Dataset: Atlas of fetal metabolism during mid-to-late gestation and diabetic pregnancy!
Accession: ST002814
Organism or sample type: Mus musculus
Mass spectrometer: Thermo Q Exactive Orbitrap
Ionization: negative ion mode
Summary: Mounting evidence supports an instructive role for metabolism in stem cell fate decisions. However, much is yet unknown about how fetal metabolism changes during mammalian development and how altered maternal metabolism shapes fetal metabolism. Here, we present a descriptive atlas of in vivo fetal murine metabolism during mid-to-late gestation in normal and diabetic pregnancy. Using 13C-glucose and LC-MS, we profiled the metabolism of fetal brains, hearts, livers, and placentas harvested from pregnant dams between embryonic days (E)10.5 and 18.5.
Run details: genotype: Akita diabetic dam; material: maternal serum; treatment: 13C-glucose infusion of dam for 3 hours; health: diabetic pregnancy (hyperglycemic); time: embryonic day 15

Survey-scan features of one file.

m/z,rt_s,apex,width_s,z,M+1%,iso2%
184.932,1168,2.9e4,114,-,-,-
185.027,1168,2.3e4,57,-,-,-
272.882,1168,1.8e4,93,-,-,-
118.007,1168,1.6e4,301,-,-,-
105.934,1168,1.5e4,93,-,-,-
436.824,1171,2.0e4,317,-,-,-
415.843,1171,1.4e4,263,-,-,-
178.974,1178,3.3e4,301,-,-,-
166.050,1178,2.5e4,154,-,-,-
78.957,1178,1.9e4,321,-,-,-
430.871,1178,1.5e4,236,-,-,-
520.806,1182,2.0e4,252,-,-,-
94.969,1182,1.7e4,99,-,-,-
182.987,1185,7.4e4,75,-,-,-
154.946,1185,3.7e4,256,-,-,-
447.994,1185,1.5e4,267,-,-,-
394.857,1185,1.3e4,307,-,-,-
438.859,1185,1.3e4,289,-,-,-
196.927,1185,1.1e4,146,-,-,-
183.027,1189,7.1e4,28,-,-,-
182.896,1189,5.5e4,32,-,-,-
156.947,1189,1.3e4,269,-,-,-
336.866,1192,5.3e4,300,-,-,-
182.990,1196,7.5e4,39,-,-,-
123.945,1196,2.2e4,39,-,-,-
311.167,1199,1.8e4,242,-,-,-
114.932,1203,1.2e4,117,-,-,-
120.971,1207,2.1e5,349,-,-,-
183.029,1214,5.4e4,18,-,-,-
182.942,1214,1.8e4,36,-,-,-
314.885,1217,1.5e5,289,-,-,-
184.989,1217,2.6e4,103,-,-,-
274.917,1217,1.2e4,248,-,-,-
182.896,1221,8.2e4,18,-,-,-
182.989,1221,8.0e4,137,-,-,-
160.963,1221,3.1e4,294,-,-,-
354.877,1225,1.0e5,289,-,-,-
194.963,1225,2.5e4,269,-,-,-
370.892,1225,2.1e4,232,-,-,-
312.901,1225,1.9e4,293,-,-,-
316.881,1225,1.6e4,271,-,-,-
182.956,1228,7.6e4,53,-,-,-
185.026,1232,2.4e4,109,-,-,-
184.953,1232,2.0e4,106,-,-,-
372.913,1232,1.6e4,263,-,-,-
183.028,1235,7.5e4,43,-,-,-
95.003,1235,1.6e4,156,-,-,-
448.869,1235,1.2e4,225,-,-,-
254.918,1238,2.4e5,286,-,-,-
74.992,1238,3.7e4,182,-,-,-
182.981,1238,2.2e4,25,-,-,-
416.831,1238,1.4e4,215,-,-,-
526.845,1238,1.4e4,245,-,-,-
312.910,1238,1.3e4,126,-,-,-
174.966,1242,1.3e4,279,-,-,-
332.895,1249,7.2e4,275,-,-,-
492.833,1249,1.4e4,251,-,-,-
182.991,1256,6.7e4,28,-,-,-
182.896,1256,6.4e4,14,-,-,-
184.934,1256,2.4e4,28,-,-,-
94.969,1256,1.5e4,28,-,-,-
154.971,1259,5.5e4,261,-,-,-
96.958,1259,1.6e4,315,-,-,-
315.884,1263,2.7e4,292,-,-,-
173.969,1263,2.1e4,279,-,-,-
436.864,1263,1.2e4,244,-,-,-
329.923,1270,4.4e4,263,-,-,-
176.940,1270,3.0e4,282,-,-,-
255.917,1270,2.8e4,286,-,-,-
355.877,1274,1.8e4,289,-,-,-
235.952,1277,2.4e4,215,-,-,-
354.902,1281,1.8e4,270,-,-,-
328.924,1284,2.7e5,277,-,-,-
330.920,1284,2.8e4,256,-,-,-
182.897,1288,8.4e4,74,-,-,-
254.930,1288,3.1e4,262,-,-,-
152.982,1288,2.0e4,232,-,-,-
414.882,1288,1.3e4,229,-,-,-
172.969,1291,3.6e5,282,-,-,-
294.910,1291,5.8e4,290,-,-,-
232.948,1291,3.6e4,243,-,-,-
292.915,1291,3.4e4,222,-,-,-
184.894,1291,2.4e4,46,-,-,-
372.875,1291,2.1e4,279,-,-,-
250.947,1295,4.0e5,272,-,-,-
194.951,1295,1.8e5,290,-,-,-
74.992,1295,4.1e4,101,-,-,-
182.930,1298,5.3e4,38,-,-,-
176.934,1298,4.8e4,221,-,-,-
256.915,1298,2.0e4,272,-,-,-
94.982,1298,1.4e4,88,-,-,-
136.948,1298,1.3e4,232,-,-,-
101.059,1302,3.1e5,52,-,-,-
134.984,1302,8.0e4,297,-,-,-
212.949,1302,2.0e4,182,-,-,-
154.958,1305,8.8e4,275,-,-,-
251.946,1309,4.0e4,271,-,-,-
252.943,1309,3.3e4,250,-,-,-
74.023,1312,2.2e4,339,-,-,-
232.936,1312,2.1e4,236,-,-,-
